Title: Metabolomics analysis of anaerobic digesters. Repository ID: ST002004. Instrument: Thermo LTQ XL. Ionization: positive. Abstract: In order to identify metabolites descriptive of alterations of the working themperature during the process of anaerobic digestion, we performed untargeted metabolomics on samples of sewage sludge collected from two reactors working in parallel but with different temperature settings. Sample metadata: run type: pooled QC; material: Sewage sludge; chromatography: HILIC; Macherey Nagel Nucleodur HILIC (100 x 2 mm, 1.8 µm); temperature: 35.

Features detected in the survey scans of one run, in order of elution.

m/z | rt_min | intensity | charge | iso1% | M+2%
218.974 | 15.95 | 8.7e3 | - | - | -
59.062 | 15.98 | 1.7e4 | - | - | -
288.117 | 15.98 | 1.1e4 | - | - | -
165.109 | 16.00 | 1.8e5 | - | - | -
200.028 | 16.00 | 2.9e4 | - | - | -
155.154 | 16.00 | 1.0e4 | - | - | -
512.930 | 16.00 | 8.7e3 | - | - | -
568.332 | 16.00 | 7.8e3 | - | - | -
218.996 | 16.01 | 3.1e4 | - | - | -
164.116 | 16.01 | 2.8e4 | - | - | -
200.031 | 16.01 | 1.8e4 | - | - | -
177.006 | 16.01 | 1.2e4 | - | - | -
325.073 | 16.02 | 2.1e4 | - | - | -
356.472 | 16.02 | 1.1e4 | - | - | -
193.143 | 16.02 | 1.0e4 | - | - | -
164.117 | 16.04 | 1.9e4 | - | - | -
166.113 | 16.04 | 1.3e4 | - | - | -
90.525 | 16.04 | 1.1e4 | - | - | -
98.965 | 16.04 | 7.8e3 | - | - | -
112.895 | 16.05 | 2.3e4 | - | - | -
256.955 | 16.05 | 7.7e3 | - | - | -
165.109 | 16.08 | 1.4e5 | - | - | -
213.934 | 16.08 | 1.9e4 | - | - | -
200.033 | 16.08 | 1.4e4 | - | - | -
164.140 | 16.08 | 1.3e4 | - | - | -
164.080 | 16.08 | 1.2e4 | - | - | -
143.994 | 16.08 | 1.1e4 | - | - | -
199.001 | 16.08 | 1.0e4 | - | - | -
105.042 | 16.08 | 1.0e4 | - | - | -
195.123 | 16.08 | 1.0e4 | - | - | -
274.274 | 16.08 | 9.4e3 | - | - | -
200.018 | 16.10 | 2.5e4 | - | - | -
267.171 | 16.10 | 1.1e4 | - | - | -
411.321 | 16.10 | 9.3e3 | - | - | -
200.009 | 16.10 | 9.3e3 | - | - | -
199.941 | 16.10 | 9.2e3 | - | - | -
109.076 | 16.11 | 9.0e3 | - | - | -
117.113 | 16.14 | 1.7e4 | - | - | -
164.121 | 16.19 | 9.5e3 | - | - | -
172.908 | 16.19 | 9.4e3 | - | - | -
59.073 | 16.19 | 9.2e3 | - | - | -
59.053 | 16.19 | 8.9e3 | - | - | -
391.224 | 16.19 | 8.5e3 | - | - | -
269.100 | 16.19 | 8.4e3 | - | - | -
146.980 | 16.20 | 1.8e4 | - | - | -
79.990 | 16.20 | 1.1e4 | - | - | -
81.988 | 16.22 | 4.6e4 | - | - | -
114.893 | 16.22 | 1.1e4 | - | - | -
257.967 | 16.23 | 7.7e3 | - | - | -
158.012 | 16.25 | 2.5e5 | - | - | -
200.019 | 16.25 | 3.6e4 | - | - | -
268.097 | 16.25 | 3.4e4 | - | - | -
77.071 | 16.25 | 3.2e4 | - | - | -
158.984 | 16.25 | 3.2e4 | - | - | -
325.073 | 16.25 | 2.7e4 | - | - | -
204.994 | 16.25 | 2.4e4 | - | - | -
370.295 | 16.25 | 2.3e4 | - | - | -
66.149 | 16.25 | 2.1e4 | - | - | -
153.090 | 16.25 | 2.1e4 | - | - | -
256.939 | 16.25 | 2.1e4 | - | - | -
167.964 | 16.25 | 2.0e4 | - | - | -
151.096 | 16.25 | 1.9e4 | - | - | -
358.367 | 16.25 | 1.6e4 | - | - | -
256.952 | 16.25 | 1.6e4 | - | - | -
146.099 | 16.25 | 1.5e4 | - | - | -
330.897 | 16.25 | 1.5e4 | - | - | -
72.879 | 16.25 | 1.4e4 | - | - | -
223.005 | 16.25 | 1.4e4 | - | - | -
261.130 | 16.25 | 1.4e4 | - | - | -
355.944 | 16.26 | 1.1e4 | - | - | -
83.060 | 16.26 | 8.2e3 | - | - | -
232.929 | 16.28 | 1.2e4 | - | - | -
59.047 | 16.28 | 9.4e3 | - | - | -
207.158 | 16.29 | 9.4e3 | - | - | -
590.425 | 16.29 | 8.7e3 | - | - | -
136.940 | 16.31 | 1.9e5 | - | - | -
165.109 | 16.31 | 1.6e5 | 1 | 7 | -
455.347 | 16.31 | 1.3e4 | - | - | -
286.122 | 16.32 | 1.1e4 | - | - | -
200.010 | 16.32 | 9.4e3 | - | - | -
170.128 | 16.35 | 2.1e4 | - | - | -
568.331 | 16.35 | 9.9e3 | - | - | -
167.110 | 16.37 | 9.4e3 | - | - | -
81.987 | 16.38 | 4.5e4 | - | - | -
59.061 | 16.38 | 2.8e4 | - | - | -
146.094 | 16.38 | 1.5e4 | - | - | -
307.488 | 16.38 | 1.4e4 | - | - | -
114.091 | 16.40 | 1.6e4 | - | - | -
158.985 | 16.40 | 1.6e4 | - | - | -
79.990 | 16.40 | 1.4e4 | - | - | -
200.031 | 16.40 | 1.3e4 | - | - | -
199.001 | 16.40 | 8.5e3 | - | - | -
217.104 | 16.40 | 8.5e3 | - | - | -
242.284 | 16.41 | 6.8e4 | - | - | -
436.944 | 16.41 | 1.0e4 | - | - | -
267.171 | 16.42 | 1.1e4 | - | - | -
282.013 | 16.42 | 8.9e3 | - | - | -
74.096 | 16.44 | 1.2e5 | - | - | -
287.116 | 16.44 | 7.8e4 | - | - | -
144.982 | 16.44 | 3.8e4 | - | - | -
567.328 | 16.44 | 2.6e4 | - | - | -
377.006 | 16.44 | 2.0e4 | - | - | -
146.093 | 16.44 | 1.8e4 | - | - | -
344.166 | 16.44 | 1.7e4 | - | - | -
391.284 | 16.44 | 1.6e4 | - | - | -
268.103 | 16.44 | 1.4e4 | - | - | -
158.996 | 16.45 | 2.8e5 | - | - | -
114.091 | 16.45 | 1.2e4 | - | - | -
391.225 | 16.47 | 8.0e3 | - | - | -
138.938 | 16.48 | 2.3e4 | - | - | -
164.116 | 16.48 | 2.0e4 | - | - | -
200.014 | 16.48 | 1.3e4 | - | - | -
232.928 | 16.48 | 8.6e3 | - | - | -
242.087 | 16.50 | 1.1e4 | - | - | -
218.943 | 16.50 | 9.5e3 | - | - | -
197.960 | 16.50 | 8.6e3 | - | - | -
72.879 | 16.51 | 8.6e3 | - | - | -
87.091 | 16.53 | 9.9e4 | - | - | -
130.158 | 16.53 | 8.4e4 | - | - | -
112.895 | 16.53 | 2.3e4 | - | - | -
208.990 | 16.53 | 1.2e4 | - | - | -
590.425 | 16.53 | 1.1e4 | - | - | -
167.964 | 16.53 | 1.0e4 | - | - | -
183.061 | 16.54 | 1.4e4 | - | - | -
239.105 | 16.54 | 8.4e3 | - | - | -
118.086 | 16.56 | 3.2e4 | - | - | -
325.072 | 16.57 | 1.5e4 | - | - | -
177.006 | 16.57 | 1.3e4 | - | - | -
197.955 | 16.59 | 1.0e4 | - | - | -
261.130 | 16.59 | 9.1e3 | - | - | -
150.094 | 16.59 | 8.7e3 | - | - | -
309.099 | 16.59 | 8.7e3 | - | - | -
286.106 | 16.60 | 9.6e3 | - | - | -
98.975 | 16.62 | 2.3e4 | - | - | -
105.042 | 16.62 | 1.1e4 | - | - | -
131.162 | 16.62 | 7.8e3 | - | - | -
256.950 | 16.63 | 9.9e3 | - | - | -
143.994 | 16.63 | 8.6e3 | - | - | -
158.985 | 16.65 | 1.7e4 | - | - | -
158.987 | 16.65 | 1.2e4 | - | - | -
193.143 | 16.65 | 1.0e4 | - | - | -
242.087 | 16.65 | 9.7e3 | - | - | -
114.091 | 16.66 | 1.7e4 | - | - | -
168.123 | 16.66 | 9.7e3 | - | - | -
77.071 | 16.69 | 2.3e4 | - | - | -
165.965 | 16.69 | 1.7e4 | - | - | -
480.279 | 16.69 | 1.4e4 | - | - | -
166.113 | 16.69 | 1.2e4 | - | - | -
65.019 | 16.69 | 1.2e4 | - | - | -
194.651 | 16.69 | 9.9e3 | - | - | -
109.076 | 16.71 | 8.9e3 | - | - | -
411.321 | 16.72 | 1.1e4 | - | - | -
183.047 | 16.74 | 1.9e4 | - | - | -
202.019 | 16.74 | 1.4e4 | - | - | -
288.117 | 16.74 | 1.3e4 | - | - | -
165.109 | 16.77 | 1.7e5 | - | - | -
77.071 | 16.77 | 3.0e4 | - | - | -
83.060 | 16.77 | 1.0e4 | - | - | -
200.031 | 16.77 | 9.6e3 | - | - | -
241.528 | 16.78 | 1.2e4 | - | - | -
98.975 | 16.80 | 2.1e4 | - | - | -
105.042 | 16.80 | 9.6e3 | - | - | -
262.981 | 16.81 | 1.4e4 | - | - | -
124.086 | 16.81 | 1.2e4 | - | - | -
261.047 | 16.81 | 9.9e3 | - | - | -
356.472 | 16.81 | 9.3e3 | - | - | -
180.994 | 16.81 | 8.7e3 | - | - | -
274.274 | 16.83 | 1.2e4 | - | - | -
286.120 | 16.83 | 1.1e4 | - | - | -
302.305 | 16.83 | 7.7e3 | - | - | -
150.094 | 16.84 | 1.0e4 | - | - | -
277.477 | 16.86 | 9.8e3 | - | - | -
165.109 | 16.87 | 1.8e5 | - | - | -
197.955 | 16.87 | 1.0e4 | - | - | -
200.030 | 16.90 | 1.1e4 | - | - | -
358.367 | 16.91 | 9.7e3 | - | - | -
167.964 | 16.93 | 1.1e4 | - | - | -
96.921 | 16.93 | 1.0e4 | - | - | -
98.975 | 16.94 | 1.9e4 | - | - | -
109.076 | 16.94 | 9.4e3 | - | - | -
164.116 | 16.96 | 1.9e4 | - | - | -
200.031 | 16.96 | 1.0e4 | - | - | -
155.154 | 16.96 | 9.9e3 | - | - | -
158.988 | 16.96 | 8.4e3 | - | - | -
159.999 | 16.96 | 8.4e3 | - | - | -
123.093 | 16.96 | 8.1e3 | - | - | -
158.985 | 16.97 | 1.8e4 | - | - | -
191.022 | 16.97 | 1.2e4 | - | - | -
204.141 | 16.99 | 1.2e4 | - | - | -
256.948 | 16.99 | 8.1e3 | - | - | -
74.096 | 17.02 | 1.2e5 | - | - | -
273.167 | 17.02 | 9.2e3 | - | - | -
568.332 | 17.02 | 9.1e3 | - | - | -
100.112 | 17.02 | 8.6e3 | - | - | -
524.305 | 17.03 | 1.7e4 | - | - | -
503.376 | 17.03 | 1.3e4 | - | - | -
243.287 | 17.03 | 1.2e4 | - | - | -
168.123 | 17.03 | 9.0e3 | - | - | -
325.073 | 17.05 | 1.8e4 | - | - | -
98.975 | 17.05 | 1.7e4 | - | - | -
